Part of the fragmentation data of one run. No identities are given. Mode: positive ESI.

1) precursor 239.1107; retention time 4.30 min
mz	54.9864	71.9544	85.0303	91.0558	98.9762	119.0578	121.0689	136.0786	157.0238
intensity	3	3	65	10	100	3	3	34	3

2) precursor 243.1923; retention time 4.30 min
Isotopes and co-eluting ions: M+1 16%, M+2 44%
mz	60.0817	104.1095
intensity	5	100

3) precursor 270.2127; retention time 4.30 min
mz	104.1095
intensity	100

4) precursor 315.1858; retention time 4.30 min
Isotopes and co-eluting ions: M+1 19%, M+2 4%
mz	60.0806	98.9804	104.1109	256.9862
intensity	2	4	100	2

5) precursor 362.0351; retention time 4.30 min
mz	98.9776	104.1109	105.1171	137.9705	139.1566	156.0427	170.0547	172.9535	214.9626	260.9644	269.9675	270.9753	302.1603	321.1654
intensity	70	100	35	17	17	35	52	35	70	100	52	52	87	35

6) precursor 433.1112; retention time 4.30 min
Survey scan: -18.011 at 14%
mz	64.9624	98.9818	150.0328	171.8831	172.9498	185.0972	231.0849	244.0239	256.9682	286.0405	301.9967	302.1603	342.0536	433.1078
intensity	13	13	13	13	26	13	26	66	26	26	26	53	26	100

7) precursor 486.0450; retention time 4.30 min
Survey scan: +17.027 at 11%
mz	40.9902	46.9818	74.0630	141.8419	149.8521	157.8526	196.9186	203.0676	214.9626	256.9772	328.0551	337.1175	346.0551	384.9462
intensity	10	10	10	10	10	10	10	10	21	21	100	21	21	21

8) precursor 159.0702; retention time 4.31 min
mz	54.9854	57.8971	63.0924	71.9533	83.0246	85.0369	98.9805	113.9537	114.9174	115.0546	117.0682	130.0709	132.0902	142.0764
intensity	20	3	3	16	3	3	100	7	3	7	7	7	7	7

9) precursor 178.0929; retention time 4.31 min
mz	61.0090	69.0517	88.0226	89.0037	93.0677	98.9791	117.0591	118.0877	122.0623	132.0805	134.1007	150.0329	160.0818	178.0905
intensity	6	6	12	6	6	12	12	6	6	40	6	6	12	100

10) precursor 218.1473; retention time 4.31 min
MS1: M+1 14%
mz	57.0342	60.0817	85.0317
intensity	2	3	100

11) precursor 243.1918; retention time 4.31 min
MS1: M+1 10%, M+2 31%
mz	60.0839	98.9777	104.1095
intensity	4	6	100

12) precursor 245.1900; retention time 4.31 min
mz	60.0828	67.9815	102.9684	104.1095	190.0303
intensity	4	4	4	100	2

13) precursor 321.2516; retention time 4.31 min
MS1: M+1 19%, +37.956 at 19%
mz	60.0817	104.1081
intensity	4	100

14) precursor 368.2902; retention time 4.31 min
mz	40.0554	60.0828	63.0288	65.0554	94.1296	104.1081	108.0070	132.1064	160.2028	165.8749	172.9444	210.0603	268.0293	286.0455
intensity	2	4	2	2	2	100	2	2	2	2	2	4	4	8

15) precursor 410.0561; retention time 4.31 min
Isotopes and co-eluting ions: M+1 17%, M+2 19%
mz	56.9663	86.0977	104.1067	111.1226	159.0008	198.9612	204.0483	214.9628	230.0800	238.0133	252.0650	328.0477	346.0553	369.1254
intensity	4	2	8	4	4	4	4	21	6	4	8	100	12	4

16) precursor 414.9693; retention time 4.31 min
mz	98.9791	112.9269	183.9900	214.9587	245.0262	252.0628	256.9752	270.0624	274.9972	311.0638	312.0684	314.0751	328.0528	357.1148
intensity	12	8	8	12	8	8	100	8	8	8	16	12	16	12

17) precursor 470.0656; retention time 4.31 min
mz	86.1159	122.8975	214.9607	256.9819	295.0307	312.0659	325.0510	328.0579	343.0684	357.1227	368.9985	385.0872	410.0545	429.1425
intensity	10	10	30	20	20	20	40	100	20	30	20	20	20	20

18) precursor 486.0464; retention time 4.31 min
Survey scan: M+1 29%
mz	73.9820	96.9953	171.0129	196.8734	213.2519	214.9546	222.7591	249.1328	312.9380	328.0451	352.7541	426.0243	470.1984	486.0484
intensity	9	9	9	19	9	19	9	9	19	90	19	19	38	100

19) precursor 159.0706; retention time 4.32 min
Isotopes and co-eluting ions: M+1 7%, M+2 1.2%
mz	42.0388	54.9875	56.9663	68.0557	71.9521	80.9504	85.0330	98.9777	100.0615	100.9759	102.9727	110.0703	115.0666	130.0725
intensity	4	38	4	4	18	4	7	100	4	4	4	4	4	7

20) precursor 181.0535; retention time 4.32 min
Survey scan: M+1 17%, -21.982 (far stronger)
mz	54.9864	71.9544	98.9777
intensity	6	3	100

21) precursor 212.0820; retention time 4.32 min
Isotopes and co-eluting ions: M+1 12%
mz	54.9885	71.9533	82.0657	85.0135	98.9777	126.0411	166.0722	167.0826	168.0923	170.0311	171.0386	194.0656	197.0568	212.0816
intensity	1	1	3	1	19	4	12	25	5	6	4	2	8	100

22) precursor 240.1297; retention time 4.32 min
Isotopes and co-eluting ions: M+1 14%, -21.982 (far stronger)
mz	54.9875	56.9663	76.0770	76.9325	78.0844	89.0620	91.0653	98.9749	99.9827	112.9239	119.0472	122.0964	165.0704	168.0977
intensity	8	8	8	8	8	8	8	100	8	8	8	8	15	15

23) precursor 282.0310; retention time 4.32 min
mz	56.9652	62.0574	67.9850	71.9354	94.9454	98.9777	112.0118	138.0284	156.0025	197.0016	204.0383	211.1412	240.9995	270.0602
intensity	6	3	3	3	6	100	67	35	16	6	6	6	18	6

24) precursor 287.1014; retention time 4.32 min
mz	67.9815	98.9805	104.1081	112.0118	138.0284	148.0205	154.9388	156.0007	161.9794	188.0131	198.9751	205.0352	214.9649	226.0813
intensity	18	18	93	100	18	18	27	56	18	18	18	18	27	27

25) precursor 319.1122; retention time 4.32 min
mz	54.0370	56.9620	72.9461	82.0008	83.9788	86.1029	98.9777	102.9570	104.1138	115.9865	188.0073	206.0265	214.9587	259.0475
intensity	13	13	13	13	13	25	25	13	13	25	100	25	25	25

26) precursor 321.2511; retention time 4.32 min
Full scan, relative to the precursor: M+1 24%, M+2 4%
mz	60.0839	104.1095
intensity	3	100

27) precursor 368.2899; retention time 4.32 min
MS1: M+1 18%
mz	60.0817	98.9833	104.1095	156.9535	172.9518	184.9501	210.0582	214.9587	256.9729	268.0362	286.0431
intensity	5	3	100	3	3	3	3	3	16	3	8

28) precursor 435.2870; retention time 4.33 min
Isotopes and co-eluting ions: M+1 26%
mz	85.0304	159.0717	218.1456
intensity	10	13	100

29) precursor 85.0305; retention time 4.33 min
mz	40.0117	40.9038	42.0360	43.0212	45.0023	46.9143	52.0037	52.9106	56.0050	57.0521	65.0689	65.9550	67.0184	69.9350
intensity	43	43	100	50	43	43	43	43	43	43	43	43	43	43

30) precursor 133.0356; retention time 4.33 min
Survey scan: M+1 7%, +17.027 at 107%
mz	40.0259	41.0388	42.0424	43.0544	44.0505	44.9797	46.9952	58.0586	61.0122	69.0715	70.0737	72.0020	86.0975	87.1019
intensity	10	34	29	25	98	47	17	17	55	14	65	14	17	100

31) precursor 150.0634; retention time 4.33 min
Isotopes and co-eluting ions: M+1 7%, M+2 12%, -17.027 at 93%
mz	56.0503	61.0122	74.0242	84.0456	87.0272	104.0549
intensity	63	100	8	3	7	2

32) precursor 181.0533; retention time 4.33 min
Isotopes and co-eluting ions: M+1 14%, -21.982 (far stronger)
mz	54.9864	71.9531	98.9790
intensity	7	4	100

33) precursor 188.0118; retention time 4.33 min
mz	54.9864	56.9651	71.9531	81.9981	91.0557	98.9790	103.9288	115.0619	118.0661	143.0780	144.0834	146.0639
intensity	6	7	4	4	2	100	2	2	16	8	4	3

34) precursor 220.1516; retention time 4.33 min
mz	57.0341	60.0805	61.0869	85.0302	86.0336	87.0350	145.1075	146.1131
intensity	5	10	2	100	53	68	4	2

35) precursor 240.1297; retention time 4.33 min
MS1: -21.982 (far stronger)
mz	42.0196	54.9874	56.9673	58.0640	60.0827	72.1022	85.0302	86.0323	87.0364	98.9804	99.9812	100.1147	107.0116	138.9560
intensity	15	15	15	31	15	31	61	76	46	100	31	31	31	31

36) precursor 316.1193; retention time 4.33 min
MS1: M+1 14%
mz	60.0860	98.9776	100.1204	104.1094	105.1156	112.9939	116.9874	154.9333	155.9899	159.0059	182.9998	213.0525	215.0325	256.9748
intensity	2	100	2	32	18	5	2	2	2	2	45	3	4	3

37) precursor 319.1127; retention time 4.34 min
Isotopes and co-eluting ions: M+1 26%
mz	56.9641	72.9628	81.9981	85.9932	94.0054	98.9776	102.9568	109.9950	118.9519	119.9272	142.0076	170.0528	188.0090	206.0241
intensity	11	6	14	6	6	23	24	8	8	8	11	8	100	11

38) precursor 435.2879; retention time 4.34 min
mz	60.0805	85.0302	159.0697	218.1474
intensity	2	10	10	100

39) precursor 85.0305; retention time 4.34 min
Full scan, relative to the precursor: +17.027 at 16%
mz	41.0406	42.0351	43.0212	43.9712	44.9985	50.0144	51.0604	51.9470	53.9657	55.9882	57.0330	59.0750	60.0631	85.0315
intensity	25	100	25	25	50	21	21	21	21	21	25	21	21	50

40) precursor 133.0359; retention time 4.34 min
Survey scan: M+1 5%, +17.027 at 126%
mz	41.0397	42.0442	43.0572	44.0505	44.9797	57.0574	58.9940	61.0111	69.0726	70.0749	70.9955	72.0032	86.0975	87.0285
intensity	52	31	21	60	94	23	23	100	12	32	58	66	16	45

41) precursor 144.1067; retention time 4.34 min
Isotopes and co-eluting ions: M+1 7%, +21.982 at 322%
mz	43.9545	45.0561	49.9598	54.0122	55.0541	56.9662	58.9799	60.9595	70.0749	70.9979	72.0044	84.0830	87.0980	102.9725
intensity	14	14	14	14	14	14	55	41	28	14	14	100	28	69

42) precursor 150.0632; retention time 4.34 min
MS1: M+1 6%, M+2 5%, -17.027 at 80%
mz	44.9797	56.0513	61.0122	74.0254	87.0285
intensity	2	71	100	7	5

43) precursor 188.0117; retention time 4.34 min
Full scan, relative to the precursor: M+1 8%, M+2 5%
mz	56.0524	56.9641	58.9961	61.0133	71.9531	74.0291	81.9981	84.0443	87.0272	91.0571	103.9245	118.0722	143.0780	146.0673
intensity	84	29	7	100	7	7	34	12	16	7	10	25	10	10

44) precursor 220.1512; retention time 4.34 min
mz	57.0341	60.0816	61.0847	85.0302	86.0349	87.0350	220.1508
intensity	5	11	3	100	45	75	2

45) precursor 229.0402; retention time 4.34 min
mz	56.9651	71.9531	79.9821	81.9981	85.0315	86.0323	87.0350	94.0000	98.9622	100.9376	102.9597	103.9259	142.0009	146.9246
intensity	55	12	12	100	13	10	22	19	14	12	12	33	42	12

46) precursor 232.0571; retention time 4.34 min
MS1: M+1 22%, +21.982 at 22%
mz	56.9630	61.0122	82.9976	85.0302	101.0153	104.0563	111.0054	112.0310	113.0104	126.0488	127.0258	139.0272	156.0215	184.0489
intensity	13	46	28	100	13	22	17	17	13	17	13	26	22	17

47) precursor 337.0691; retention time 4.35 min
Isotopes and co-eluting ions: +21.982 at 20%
mz	56.9651	71.9508	81.9981	102.9540	103.9273	109.9905	112.0116	115.9848	118.9504	142.0025	144.0193	188.0090	206.0201	337.0683
intensity	20	7	21	16	4	3	3	4	7	16	3	100	6	7

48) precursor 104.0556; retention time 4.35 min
mz	44.0514	45.0363	58.0683	59.0761	60.0838
intensity	30	25	61	6	100

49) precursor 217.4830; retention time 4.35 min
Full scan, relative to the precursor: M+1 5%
mz	57.0341	58.0672	60.0828	85.0316
intensity	3	3	7	100

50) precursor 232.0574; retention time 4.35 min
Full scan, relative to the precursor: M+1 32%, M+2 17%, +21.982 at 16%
mz	56.0503	57.0320	60.0817	61.0134	83.0002	85.0303	98.9762	104.0564	111.0085	112.0340	113.0120	126.0441	139.0323	187.0353
intensity	10	5	8	17	29	100	6	6	6	8	5	19	6	6

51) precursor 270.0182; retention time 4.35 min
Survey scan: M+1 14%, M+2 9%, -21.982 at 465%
mz	56.9662	60.0806	81.9982	93.9987	100.9391	102.9540	103.9274	104.1080	109.9950	112.0117	115.9895	118.9490	142.0043	188.0110
intensity	27	6	31	6	4	14	9	100	15	7	5	10	29	52

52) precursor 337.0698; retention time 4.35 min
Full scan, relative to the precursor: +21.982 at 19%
mz	56.9662	81.9982	83.9774	102.9555	104.1095	109.9936	112.0087	115.9849	118.9536	142.0043	144.0228	188.0110	206.0263	292.0496
intensity	13	13	3	12	6	5	7	4	4	13	3	100	8	3

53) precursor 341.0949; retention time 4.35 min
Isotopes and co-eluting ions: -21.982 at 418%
mz	56.9683	76.9276	81.9982	86.0950	98.9762	102.9540	103.9260	167.0261	188.0110	191.9997	196.9561	206.0222	214.9647	258.9749
intensity	11	11	17	11	17	11	11	28	92	22	17	17	100	17

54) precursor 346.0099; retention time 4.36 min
mz	56.9673	98.9874	170.0529	174.0531	188.0226	196.9462	198.9789	200.9842	203.9458	206.0162	213.9788	214.9606	269.9768	270.9799
intensity	5	8	5	5	5	8	5	5	5	5	8	100	13	8

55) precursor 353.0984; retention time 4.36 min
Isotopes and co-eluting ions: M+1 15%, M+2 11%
mz	56.9673	67.9826	81.9969	102.9540	147.0184	160.0408	176.0426	186.0257	188.0110	190.0224	198.9908	204.0401	312.0682	353.1023
intensity	6	6	6	8	8	6	12	10	100	6	10	73	10	8

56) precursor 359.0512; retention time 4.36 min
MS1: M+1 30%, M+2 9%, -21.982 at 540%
mz	98.9776	116.0773	126.9530	137.9721	165.9906	170.0529	188.0110	204.0441	209.9949	256.9727	257.9875	301.1571	312.0682	359.0479
intensity	12	8	8	8	8	8	16	12	8	16	16	16	12	100

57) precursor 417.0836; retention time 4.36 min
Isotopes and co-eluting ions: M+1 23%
mz	71.0856	81.9982	149.0188	170.0254	172.9461	184.0051	189.2251	202.9475	206.8623	228.0103	240.9949	286.0310	303.9953	359.0505
intensity	20	20	20	20	20	20	20	40	20	20	20	80	100	80

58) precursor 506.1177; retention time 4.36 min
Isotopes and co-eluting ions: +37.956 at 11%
mz	42.9346	132.9265	154.0879	211.2248	215.9776	218.9474	266.2581	288.0024	300.0363	348.0081	357.0348	375.0865	417.0820	488.1571
intensity	25	25	25	25	25	25	25	25	25	75	50	50	100	100

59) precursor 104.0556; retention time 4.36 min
mz	44.0514	45.0363	58.0683	59.0750	60.0838
intensity	32	30	68	6	100

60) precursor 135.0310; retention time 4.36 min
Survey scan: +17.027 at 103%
mz	43.0535	44.0505	45.0570	46.0740	46.9770	53.0406	57.0713	58.0662	59.0750	60.0817	60.9947	63.0064	89.1203	104.1080
intensity	4	20	21	35	7	4	4	100	7	85	4	14	11	29

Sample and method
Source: Homo sapiens
Instrument: ABI Sciex 6600 TripleTOF
Genotype: wild type
Material: breast cancer cells
Strain: MCF-7
Sample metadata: chromatography: Reversed phase; ACQUITY UPLC BEH Amide (100 x 2.1mm,1.7um)
Study: Untargeted metabolomic profile in control and YEATS4 knockdown MCF-7 cells
